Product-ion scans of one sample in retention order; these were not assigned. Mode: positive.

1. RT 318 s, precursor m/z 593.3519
55.0563 -- 353
83.0883 -- 422
120.0842 -- 226
121.0924 -- 417
136.0800 -- 1193
164.0756 -- 1481
180.1073 -- 562
211.1293 -- 1296
212.1370 -- 780
225.1456 -- 1017
226.1528 -- 207
269.1371 -- 422
270.1442 -- 481
271.1523 -- 889
283.1530 -- 512
285.1685 -- 3179
343.1755 -- 5254
344.1829 -- 10000
345.1840 -- 443
468.2636 -- 1326
469.2696 -- 747
593.3507 -- 8120

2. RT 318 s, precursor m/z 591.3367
136.0800 -- 1617
164.0757 -- 1808
180.1075 -- 551
211.1294 -- 746
225.1454 -- 632
269.1365 -- 281
283.1528 -- 445
299.1481 -- 269
299.1845 -- 267
343.1755 -- 10000
466.2480 -- 786
467.2556 -- 447
591.3355 -- 4399

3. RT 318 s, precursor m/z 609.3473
96.0838 -- 224
120.0843 -- 468
121.0922 -- 228
124.0795 -- 2131
136.0800 -- 371
136.1167 -- 211
138.0957 -- 886
164.0755 -- 430
180.1074 -- 10000
181.1114 -- 489
182.0867 -- 236
211.1291 -- 202
287.1482 -- 330
299.1486 -- 305
301.1637 -- 331
303.1795 -- 4829
304.1836 -- 302
317.1586 -- 751
343.1750 -- 306
344.1826 -- 312
347.1697 -- 365
359.1731 -- 256
466.2474 -- 1935
467.2525 -- 234
468.2634 -- 285
484.2585 -- 493
591.3358 -- 1544

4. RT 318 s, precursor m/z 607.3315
120.0845 -- 482
121.0925 -- 258
124.0795 -- 1998
136.0797 -- 223
136.1164 -- 201
138.0955 -- 638
164.0756 -- 428
180.1075 -- 10000
301.1637 -- 241
303.1795 -- 4756
315.1429 -- 280
317.1576 -- 595
359.1723 -- 600
482.2422 -- 883

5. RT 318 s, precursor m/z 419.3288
55.0562 -- 424
57.0719 -- 4648
69.0722 -- 733
71.0878 -- 10000
85.1038 -- 5405
121.0324 -- 704
127.1521 -- 650
149.0281 -- 8350
157.1218 -- 495
287.8397 -- 492
295.1501 -- 719
396.7097 -- 448

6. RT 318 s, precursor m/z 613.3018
81.0725 -- 864
93.0729 -- 708
95.0885 -- 928
105.0731 -- 967
107.0889 -- 941
108.0148 -- 439
119.0890 -- 861
121.1051 -- 448
126.0258 -- 6460
131.0894 -- 625
133.1051 -- 736
143.0899 -- 583
145.1056 -- 957
147.1213 -- 668
157.1061 -- 1195
159.1217 -- 1252
161.1375 -- 434
169.1064 -- 440
171.1221 -- 735
183.1227 -- 764
185.1382 -- 873
199.1544 -- 1444
208.0703 -- 1334
209.1388 -- 2233
211.1541 -- 547
213.1704 -- 1096
225.1714 -- 444
227.1500 -- 1685
227.1849 -- 658
241.2024 -- 486
319.2516 -- 1981
337.2627 -- 3088
462.2812 -- 10000
480.2922 -- 5835
498.3033 -- 4092
516.3152 -- 1838

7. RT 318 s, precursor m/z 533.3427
67.0563 -- 621
79.0566 -- 447
81.0724 -- 989
85.0673 -- 591
91.0569 -- 550
93.0728 -- 952
95.0884 -- 1100
105.0732 -- 1174
107.0890 -- 1375
108.0147 -- 649
109.1045 -- 591
119.0895 -- 909
121.1050 -- 640
126.0259 -- 10000
131.0897 -- 598
133.1051 -- 867
135.1209 -- 590
145.1062 -- 911
147.1214 -- 861
157.1062 -- 661
159.1218 -- 1841
161.1376 -- 866
173.1385 -- 429
175.1169 -- 422
185.1382 -- 489
199.1550 -- 889
208.0709 -- 711
209.1385 -- 748
213.1703 -- 630
227.1500 -- 550
319.2516 -- 769
337.2617 -- 1663
355.2735 -- 704
462.2813 -- 5942
480.2924 -- 7505
498.3040 -- 957

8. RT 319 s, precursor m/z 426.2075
55.0561 -- 453
67.0564 -- 320
69.0720 -- 321
81.0723 -- 335
91.0570 -- 272
93.0727 -- 574
95.0885 -- 272
97.1042 -- 365
107.0887 -- 433
108.0146 -- 226
109.1046 -- 772
119.0893 -- 397
121.1053 -- 484
125.1000 -- 339
126.0258 -- 1320
135.0848 -- 225
137.1004 -- 1125
145.1058 -- 202
149.1006 -- 964
165.0961 -- 10000
177.0963 -- 607
189.0965 -- 776
191.1122 -- 340
199.1177 -- 346
203.1129 -- 2289
205.1295 -- 621
208.0694 -- 565
227.1501 -- 279
255.1818 -- 321
257.1724 -- 270
273.1572 -- 373
273.1919 -- 480
283.1779 -- 1246
301.1889 -- 2727
408.1961 -- 230
426.2068 -- 2551

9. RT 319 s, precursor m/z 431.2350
55.0562 -- 203
67.0564 -- 202
69.0720 -- 404
81.0723 -- 338
93.0727 -- 233
95.0884 -- 681
105.0731 -- 217
123.0839 -- 787
123.1205 -- 251
126.0258 -- 3076
151.0800 -- 10000
173.1006 -- 212
177.0965 -- 439
191.1124 -- 1753
203.1124 -- 306
205.1286 -- 207
264.1339 -- 580
271.1775 -- 635
276.1342 -- 520
289.1884 -- 1066
396.1947 -- 513
414.2071 -- 1869

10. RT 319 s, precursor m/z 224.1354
53.0405 -- 188
56.9441 -- 147
58.0671 -- 1388
60.0828 -- 837
77.0409 -- 244
79.0566 -- 2496
91.0570 -- 1960
93.0728 -- 6562
95.0520 -- 413
103.0574 -- 371
105.0481 -- 361
113.9671 -- 530
119.0530 -- 765
121.0686 -- 2100
141.9633 -- 267
155.9797 -- 397
159.9738 -- 139
165.0598 -- 4194
224.1350 -- 10000

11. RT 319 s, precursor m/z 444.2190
55.0562 -- 626
67.0563 -- 440
81.0723 -- 408
93.0727 -- 591
95.0882 -- 319
97.1042 -- 365
107.0889 -- 275
109.1049 -- 748
119.0893 -- 440
121.1048 -- 428
125.0995 -- 275
126.0259 -- 1251
137.1005 -- 1115
149.1010 -- 772
165.0961 -- 10000
175.1168 -- 257
177.0966 -- 595
189.0969 -- 918
191.1118 -- 254
199.1193 -- 244
203.1132 -- 2499
205.1284 -- 516
208.0694 -- 766
217.1284 -- 230
255.1810 -- 256
273.1561 -- 217
273.1926 -- 490
274.1179 -- 207
283.1776 -- 1392
301.1569 -- 261
301.1891 -- 3284
408.1964 -- 208
426.2072 -- 3298

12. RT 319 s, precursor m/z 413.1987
55.0562 -- 359
67.0564 -- 517
69.0720 -- 469
81.0722 -- 761
93.0729 -- 664
95.0884 -- 1074
97.0676 -- 307
107.0522 -- 427
107.0886 -- 416
109.1046 -- 848
122.0760 -- 584
123.0841 -- 912
126.0259 -- 3611
126.1074 -- 470
135.0850 -- 484
137.1003 -- 547
150.0724 -- 862
151.0800 -- 10000
152.0847 -- 849
162.0729 -- 563
175.0807 -- 663
177.0971 -- 630
178.0681 -- 740
181.0459 -- 667
189.0964 -- 1181
190.1015 -- 697
191.1126 -- 1903
255.1445 -- 461
260.1807 -- 412
269.1627 -- 500
270.1663 -- 646
287.1741 -- 604
288.1316 -- 417
288.1794 -- 1554
341.2578 -- 414
413.1990 -- 7100

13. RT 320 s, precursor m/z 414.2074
67.0564 -- 287
69.0721 -- 558
81.0724 -- 319
95.0885 -- 831
111.1203 -- 201
123.0844 -- 970
123.1205 -- 292
126.0259 -- 3059
151.0800 -- 10000
177.0965 -- 346
191.1125 -- 1807
203.1127 -- 236
264.1343 -- 515
271.1773 -- 778
276.1346 -- 478
289.1885 -- 1113
414.2058 -- 313

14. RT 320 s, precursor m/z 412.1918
55.0561 -- 692
67.0565 -- 1418
69.0720 -- 607
79.0567 -- 678
81.0724 -- 1221
91.0571 -- 533
93.0727 -- 853
95.0885 -- 1344
105.0730 -- 932
107.0886 -- 768
108.0150 -- 527
109.1045 -- 1388
121.1050 -- 632
123.0844 -- 1282
126.0259 -- 2455
133.1057 -- 615
135.0851 -- 619
145.1057 -- 565
149.1006 -- 830
151.0801 -- 10000
175.0811 -- 812
177.0964 -- 1842
189.0968 -- 4207
191.1127 -- 2191
199.1177 -- 707
203.1131 -- 807
208.0703 -- 1337
241.1654 -- 600
259.1763 -- 1460
262.1194 -- 650
269.1627 -- 2394
277.2252 -- 816
279.2395 -- 719
287.1730 -- 4592
341.2577 -- 613
412.1924 -- 1250

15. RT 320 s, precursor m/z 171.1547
51.0173 -- 262
55.0563 -- 2448
72.0467 -- 10000
83.0881 -- 3245
89.0737 -- 8633
89.9425 -- 483
100.1151 -- 927
107.9540 -- 379
109.1044 -- 479
111.0841 -- 1204
125.0998 -- 798
130.9708 -- 450
148.9818 -- 431
153.0960 -- 478
171.1545 -- 9365

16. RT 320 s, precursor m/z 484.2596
108.0844 -- 308
110.0634 -- 1285
120.0845 -- 235
124.0796 -- 378
134.0641 -- 387
148.0800 -- 257
152.0753 -- 2184
164.0756 -- 268
166.0913 -- 1345
180.1073 -- 1821
194.0871 -- 317
197.1138 -- 305
198.1210 -- 414
211.1294 -- 327
212.1386 -- 223
253.1407 -- 272
258.1435 -- 375
271.1523 -- 1869
291.1793 -- 282
299.1484 -- 447
303.1785 -- 865
331.1754 -- 2578
359.1706 -- 10000
484.2570 -- 419

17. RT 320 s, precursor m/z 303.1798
79.0568 -- 242
96.0838 -- 517
120.0846 -- 1028
121.0922 -- 773
124.0796 -- 3342
134.1004 -- 323
136.1165 -- 219
137.0640 -- 721
138.0956 -- 908
162.0957 -- 261
180.1075 -- 10000
243.1570 -- 419
303.1796 -- 1123

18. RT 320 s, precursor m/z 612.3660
81.0724 -- 908
93.0727 -- 504
95.0886 -- 651
105.0731 -- 645
107.0889 -- 736
119.0893 -- 662
120.0846 -- 452
124.0795 -- 1884
126.0259 -- 4719
133.1054 -- 575
138.0958 -- 638
145.1054 -- 648
147.1213 -- 447
157.1060 -- 681
159.1218 -- 812
164.0757 -- 703
171.1222 -- 416
180.1075 -- 10000
181.1109 -- 2788
183.1225 -- 420
185.1375 -- 671
199.1544 -- 946
208.0705 -- 1041
209.1387 -- 1447
211.1547 -- 505
213.1702 -- 676
227.1503 -- 1110
227.1865 -- 556
303.1796 -- 3662
304.1834 -- 1935
319.2521 -- 1324
337.2629 -- 2136
462.2816 -- 4709
480.2915 -- 1870
498.3036 -- 1782
516.3115 -- 776

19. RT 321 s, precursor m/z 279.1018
57.0716 -- 316
61.0349 -- 172
91.0568 -- 370
92.0523 -- 616
105.0733 -- 241
108.0479 -- 779
121.0320 -- 230
124.0908 -- 747
129.9770 -- 213
129.9871 -- 216
149.0279 -- 6118
155.0791 -- 205
156.0163 -- 692
161.1008 -- 663
173.0564 -- 303
201.0525 -- 2859
204.0500 -- 1229
219.0635 -- 3284
219.1435 -- 256
221.1240 -- 650
261.1572 -- 482
279.1015 -- 10000

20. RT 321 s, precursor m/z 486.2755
55.0562 -- 205
83.0881 -- 369
85.0310 -- 1611
93.0729 -- 200
95.0885 -- 249
96.0837 -- 562
108.0840 -- 1036
120.0838 -- 448
121.0923 -- 228
122.1001 -- 403
124.0796 -- 467
126.0952 -- 202
134.0642 -- 802
138.0956 -- 418
148.0801 -- 236
150.0955 -- 533
152.0753 -- 6079
166.0912 -- 1097
168.1071 -- 2104
180.1074 -- 10000
194.0873 -- 4294
275.1847 -- 235
293.1946 -- 1488
305.1947 -- 1321
360.1747 -- 263
361.1785 -- 207
486.2720 -- 793

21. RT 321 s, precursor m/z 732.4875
69.0720 -- 462
86.0990 -- 10000
87.0580 -- 391
104.0607 -- 245
113.1108 -- 429
120.0845 -- 2413
138.0959 -- 476
141.1070 -- 1152
155.1226 -- 1290
158.9792 -- 309
183.1181 -- 960
199.1862 -- 452
200.1454 -- 4607
227.1832 -- 330
228.1419 -- 2251
236.1830 -- 389
261.1676 -- 536
279.1777 -- 479
281.9467 -- 343
313.2317 -- 577
341.2287 -- 3850
454.3157 -- 1161
530.0165 -- 341
541.3758 -- 320

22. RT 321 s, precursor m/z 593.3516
55.0563 -- 312
83.0880 -- 336
121.0925 -- 304
136.0799 -- 1381
164.0757 -- 1367
180.1076 -- 566
211.1293 -- 1510
212.1371 -- 1002
225.1452 -- 1177
226.1520 -- 219
269.1360 -- 492
270.1443 -- 792
271.1525 -- 858
283.1530 -- 503
285.1684 -- 3699
343.1754 -- 5522
344.1829 -- 10000
345.1827 -- 530
468.2632 -- 1415
469.2714 -- 815
593.3508 -- 9375

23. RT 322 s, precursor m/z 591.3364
136.0800 -- 1824
164.0757 -- 1880
180.1076 -- 489
211.1293 -- 820
225.1456 -- 695
269.1361 -- 333
283.1519 -- 372
299.1480 -- 203
299.1844 -- 215
343.1755 -- 10000
344.1808 -- 215
466.2478 -- 729
467.2554 -- 379
591.3356 -- 4246

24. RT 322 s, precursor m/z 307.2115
55.0198 -- 208
55.0562 -- 941
83.0881 -- 1321
105.0733 -- 212
108.0841 -- 265
109.0921 -- 239
122.1002 -- 8271
126.0953 -- 905
136.1163 -- 303
164.1121 -- 1682
182.1233 -- 10000
247.1879 -- 1927
289.2000 -- 374
307.2108 -- 2043

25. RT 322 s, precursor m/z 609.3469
120.0845 -- 516
121.0926 -- 316
124.0796 -- 2292
136.0799 -- 268
136.1165 -- 222
138.0957 -- 807
162.0965 -- 232
164.0757 -- 489
180.1075 -- 10000
181.1109 -- 385
287.1479 -- 303
303.1797 -- 4304
304.1831 -- 276
317.1588 -- 304
466.2497 -- 257
484.2585 -- 633
591.3333 -- 311

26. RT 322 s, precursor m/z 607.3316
120.0845 -- 399
121.0923 -- 204
124.0795 -- 1997
136.0800 -- 282
138.0956 -- 690
164.0756 -- 576
180.1074 -- 10000
287.1477 -- 218
301.1641 -- 279
303.1794 -- 4238
359.1697 -- 266
482.2427 -- 804

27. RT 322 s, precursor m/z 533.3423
55.0561 -- 539
67.0564 -- 599
81.0723 -- 983
93.0728 -- 893
95.0884 -- 1208
105.0732 -- 1046
107.0889 -- 1122
108.0148 -- 439
109.1047 -- 676
119.0892 -- 1390
121.1050 -- 804
126.0259 -- 10000
131.0898 -- 656
133.1049 -- 789
135.1212 -- 501
143.0902 -- 505
145.1058 -- 1039
147.1218 -- 996
157.1062 -- 973
159.1219 -- 1665
161.1374 -- 635
171.1221 -- 510
183.1225 -- 435
185.1386 -- 552
199.1542 -- 1150
208.0706 -- 1124
209.1396 -- 521
213.1702 -- 908
227.1502 -- 643
227.1868 -- 627
319.2507 -- 942
337.2632 -- 2433
355.2734 -- 533
462.2814 -- 8140
480.2924 -- 9082
498.3025 -- 1218

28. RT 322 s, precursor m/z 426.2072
55.0561 -- 748
67.0563 -- 575
69.0722 -- 313
72.0828 -- 273
79.0568 -- 396
81.0722 -- 513
91.0570 -- 354
93.0729 -- 784
95.0882 -- 507
97.1042 -- 498
105.0734 -- 296
107.0884 -- 466
109.1047 -- 927
119.0891 -- 438
121.1051 -- 369
125.0998 -- 324
126.0261 -- 1102
131.0897 -- 258
133.1060 -- 258
135.1214 -- 277
137.1001 -- 1180
149.1009 -- 834
157.1062 -- 266
165.0961 -- 10000
175.1176 -- 361
177.0963 -- 693
189.0970 -- 839
203.1130 -- 2798
205.1286 -- 608
208.0704 -- 768
273.1926 -- 543
283.1781 -- 1151
293.2209 -- 357
301.1895 -- 3245
311.2299 -- 285
426.2075 -- 2717

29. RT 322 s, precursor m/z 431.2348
53.9511 -- 347
55.0561 -- 654
67.0565 -- 616
69.0721 -- 774
79.0565 -- 561
81.0722 -- 1070
83.0882 -- 436
85.0675 -- 458
93.0726 -- 629
95.0885 -- 1289
105.0733 -- 619
107.0889 -- 557
109.1047 -- 397
123.0842 -- 1238
123.1209 -- 611
125.1004 -- 357
126.0259 -- 3325
131.0898 -- 562
133.1051 -- 437
145.1063 -- 439
151.0800 -- 10000
157.1062 -- 392
162.1174 -- 363
177.0964 -- 446
191.1117 -- 1827
202.0959 -- 737
203.1129 -- 488
211.1534 -- 439
253.9287 -- 417
264.1341 -- 845
271.1782 -- 808
276.1352 -- 907
289.1876 -- 853
395.3087 -- 741
396.1935 -- 605
414.2073 -- 2467

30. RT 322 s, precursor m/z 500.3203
55.0562 -- 983
67.0564 -- 858
79.0568 -- 735
81.0724 -- 2130
83.0879 -- 484
91.0570 -- 1030
93.0726 -- 2062
95.0885 -- 1573
105.0730 -- 1284
107.0886 -- 1914
108.0144 -- 666
109.1042 -- 1312
119.0893 -- 1342
121.1048 -- 1287
126.0259 -- 5742
131.0900 -- 529
133.1053 -- 1392
135.1211 -- 1635
143.0892 -- 496
145.1056 -- 1321
147.1215 -- 836
149.1375 -- 861
157.1063 -- 721
159.1223 -- 902
161.1371 -- 1075
169.1062 -- 480
173.1371 -- 469
175.1163 -- 467
175.1534 -- 694
185.1384 -- 809
201.1700 -- 457
208.0703 -- 1071
215.1856 -- 1027
227.1858 -- 508
339.2780 -- 1686
464.2967 -- 10000

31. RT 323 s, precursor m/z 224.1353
53.0404 -- 148
58.0671 -- 1609
60.0829 -- 1071
77.0408 -- 220
79.0567 -- 2197
91.0570 -- 1486
93.0727 -- 6479
95.0520 -- 464
103.0570 -- 218
105.0480 -- 261
113.9673 -- 445
119.0530 -- 871
121.0686 -- 2063
131.9786 -- 187
141.9630 -- 355
154.1103 -- 140
155.9798 -- 428
159.9735 -- 235
165.0596 -- 3635
189.7780 -- 136
200.9786 -- 235
224.1349 -- 10000

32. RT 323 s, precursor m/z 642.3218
120.0844 -- 778
124.0794 -- 872
132.0848 -- 578
134.1005 -- 357
138.0956 -- 263
148.0805 -- 281
162.0964 -- 10000
166.0916 -- 649
180.1077 -- 701
188.0757 -- 251
206.0875 -- 6108
224.0993 -- 500
499.2228 -- 439
517.2338 -- 2539
642.3209 -- 1182

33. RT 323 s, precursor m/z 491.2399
55.0562 -- 471
66.9073 -- 231
67.0565 -- 1192
69.0720 -- 708
70.0310 -- 545
74.0081 -- 349
79.0564 -- 770
81.0723 -- 663
85.0127 -- 540
88.0420 -- 10000
91.0570 -- 1135
93.0729 -- 790
95.0883 -- 616
105.0730 -- 945
107.0889 -- 705
119.0891 -- 1078
120.0152 -- 854
122.0309 -- 331
127.9823 -- 311
131.0893 -- 429
133.1056 -- 385
159.1222 -- 364
161.1371 -- 400
165.0957 -- 404
189.1690 -- 634
203.1495 -- 368
229.1660 -- 307
281.1662 -- 341
315.1543 -- 414
348.1570 -- 331
353.3418 -- 305
402.1882 -- 3218
491.2414 -- 2175

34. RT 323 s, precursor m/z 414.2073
55.0562 -- 266
67.0563 -- 351
69.0721 -- 621
81.0724 -- 482
95.0884 -- 792
123.0841 -- 1008
123.1207 -- 316
126.0259 -- 2815
151.0801 -- 10000
173.1017 -- 207
177.0962 -- 362
191.1126 -- 1893
264.1346 -- 446
271.1777 -- 679
276.1346 -- 391
289.1884 -- 1103
414.2038 -- 374

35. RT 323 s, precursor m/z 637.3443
108.0478 -- 386
120.0844 -- 373
121.0923 -- 235
124.0794 -- 950
136.0800 -- 679
138.0955 -- 536
164.0755 -- 782
168.0705 -- 566
180.1075 -- 10000
303.1800 -- 2600
343.1750 -- 459
344.1835 -- 368
347.1703 -- 3054

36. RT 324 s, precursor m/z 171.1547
55.0562 -- 2489
71.0511 -- 380
72.0466 -- 9487
83.0881 -- 3328
89.0737 -- 8086
100.1153 -- 723
109.1045 -- 457
111.0840 -- 724
125.1000 -- 660
148.9823 -- 386
171.1544 -- 10000

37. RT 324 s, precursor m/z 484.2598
67.0563 -- 232
81.0726 -- 334
93.0728 -- 273
95.0883 -- 326
108.0839 -- 526
110.0635 -- 1316
119.0891 -- 219
124.0793 -- 202
126.0258 -- 284
134.0641 -- 403
136.0799 -- 222
152.0756 -- 2043
164.0755 -- 607
166.0914 -- 1981
180.1072 -- 1764
194.0883 -- 425
197.1138 -- 225
198.1207 -- 315
211.1298 -- 359
253.1413 -- 393
258.1448 -- 225
271.1528 -- 2020
281.1396 -- 281
291.1788 -- 339
299.1479 -- 449
303.1800 -- 626
313.1654 -- 412
314.1690 -- 327
331.1754 -- 2559
359.1707 -- 10000
413.3172 -- 293
451.0001 -- 234
484.2572 -- 523

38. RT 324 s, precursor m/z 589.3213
61.0171 -- 285
108.0842 -- 439
132.0850 -- 405
134.1012 -- 468
211.1295 -- 815
223.7922 -- 345
253.1405 -- 522
297.1327 -- 1255
299.1480 -- 2217
301.1650 -- 948
318.1699 -- 827
331.1765 -- 451
332.1845 -- 587
333.1934 -- 3984
343.1780 -- 490
346.2017 -- 8467
348.2178 -- 2781
392.2075 -- 1036
404.2102 -- 415
405.2157 -- 598
406.2235 -- 2473
420.2386 -- 605
421.2487 -- 833
464.1716 -- 705
464.2320 -- 7974
465.2387 -- 4001
466.2471 -- 455
497.3771 -- 377
519.1564 -- 469
589.3202 -- 10000

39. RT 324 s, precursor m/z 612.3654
55.0562 -- 244
83.0881 -- 417
95.0886 -- 213
107.0888 -- 210
119.0891 -- 204
120.0847 -- 340
121.0924 -- 268
124.0796 -- 731
126.0258 -- 1155
126.0952 -- 227
138.0957 -- 646
157.1058 -- 247
159.1219 -- 250
162.0962 -- 242
164.0754 -- 308
180.1075 -- 10000
181.1109 -- 2788
199.1542 -- 229
208.0703 -- 209
209.1393 -- 383
213.1704 -- 222
227.1496 -- 320
303.1799 -- 1498
304.1827 -- 1038
305.1955 -- 471
306.1984 -- 272
319.2509 -- 360
337.2623 -- 640
462.2812 -- 1864
480.2927 -- 1081
498.3033 -- 931
516.3146 -- 364

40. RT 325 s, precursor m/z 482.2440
67.0560 -- 321
79.0567 -- 474
81.0724 -- 564
93.0729 -- 584
94.9629 -- 256
97.0679 -- 315
105.0729 -- 274
106.0684 -- 3962
107.0892 -- 323
119.0894 -- 292
120.0844 -- 506
121.1046 -- 396
124.0799 -- 358
126.0258 -- 1165
133.1048 -- 303
135.1627 -- 261
145.1056 -- 416
148.0801 -- 1194
159.1217 -- 376
166.0915 -- 603
180.1072 -- 2328
197.1125 -- 461
211.1288 -- 688
225.1435 -- 371
269.1366 -- 667
271.1508 -- 387
285.1690 -- 2108
313.1641 -- 10000
335.1693 -- 427
358.1626 -- 524
359.1706 -- 558
414.9727 -- 345
464.2936 -- 1168
482.2419 -- 1096

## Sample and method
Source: Mus musculus
Mass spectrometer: Q Exactive
Study: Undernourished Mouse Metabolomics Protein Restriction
